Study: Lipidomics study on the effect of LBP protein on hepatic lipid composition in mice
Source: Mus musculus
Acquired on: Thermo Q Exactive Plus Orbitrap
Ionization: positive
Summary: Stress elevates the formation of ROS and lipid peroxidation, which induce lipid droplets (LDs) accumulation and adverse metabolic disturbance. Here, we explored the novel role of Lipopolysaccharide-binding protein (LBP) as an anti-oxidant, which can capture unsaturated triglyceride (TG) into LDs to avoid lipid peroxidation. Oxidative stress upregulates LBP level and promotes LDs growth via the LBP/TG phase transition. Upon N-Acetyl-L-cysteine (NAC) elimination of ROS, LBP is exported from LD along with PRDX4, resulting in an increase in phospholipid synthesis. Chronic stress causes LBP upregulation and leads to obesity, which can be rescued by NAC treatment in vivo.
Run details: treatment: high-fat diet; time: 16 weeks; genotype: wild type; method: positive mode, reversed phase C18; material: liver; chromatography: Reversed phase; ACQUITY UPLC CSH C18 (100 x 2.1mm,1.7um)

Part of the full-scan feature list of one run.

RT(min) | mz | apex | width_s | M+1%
14.94 | 854.6829 | 5.6e5 | 7 | 62
14.94 | 853.6865 | 3.7e5 | 7 | -
14.94 | 684.6174 | 1.6e5 | 11 | 40
14.94 | 441.3000 | 9.0e4 | 43 | -
14.94 | 218.9209 | 8.4e4 | 104 | -
14.96 | 840.6913 | 1.6e6 | 7 | 61
14.96 | 308.8598 | 1.2e5 | 141 | -
14.98 | 932.7960 | 7.1e4 | 15 | 92
15.05 | 937.7510 | 7.7e4 | 14 | -
15.10 | 518.3729 | 7.2e4 | 36 | -
15.12 | 552.4918 | 2.4e5 | 6 | -
15.12 | 652.6641 | 2.2e5 | 6 | -
15.12 | 674.6460 | 1.8e5 | 6 | -
15.15 | 1081.3137 | 1.4e6 | 5 | 108
15.15 | 1096.3281 | 7.0e5 | 5 | 110
15.15 | 1095.3294 | 4.2e5 | 5 | -
15.15 | 216.9239 | 2.3e5 | 109 | -
15.15 | 1515.0122 | 1.3e5 | 7 | -
15.15 | 584.4763 | 7.7e4 | 176 | -
15.17 | 1592.4453 | 3.7e5 | 5 | -
15.17 | 294.9403 | 8.7e4 | 168 | -
15.21 | 977.7315 | 2.9e5 | 5 | 53
15.21 | 972.7756 | 2.7e5 | 10 | -
15.21 | 686.6461 | 1.7e5 | 5 | -
15.21 | 664.6643 | 1.4e5 | 12 | -
15.26 | 564.6105 | 1.9e5 | 8 | -
15.28 | 522.5635 | 7.5e5 | 7 | 41
15.31 | 893.7248 | 2.7e5 | 19 | 49
15.31 | 1491.0132 | 1.6e5 | 7 | 91
15.31 | 508.5476 | 1.2e5 | 6 | -
15.33 | 888.7688 | 1.1e5 | 19 | 71
15.33 | 623.5074 | 7.1e4 | 6 | -
15.35 | 985.7156 | 6.4e5 | 6 | 74
15.35 | 980.7603 | 3.5e5 | 7 | 68
15.35 | 1445.9518 | 2.6e5 | 7 | 95
15.35 | 963.7327 | 2.1e5 | 7 | 65
15.38 | 1440.9971 | 5.8e5 | 8 | 92
15.38 | 510.5635 | 4.9e5 | 6 | -
15.38 | 573.4907 | 2.7e5 | 10 | 37
15.38 | 1423.9702 | 1.7e5 | 8 | 77
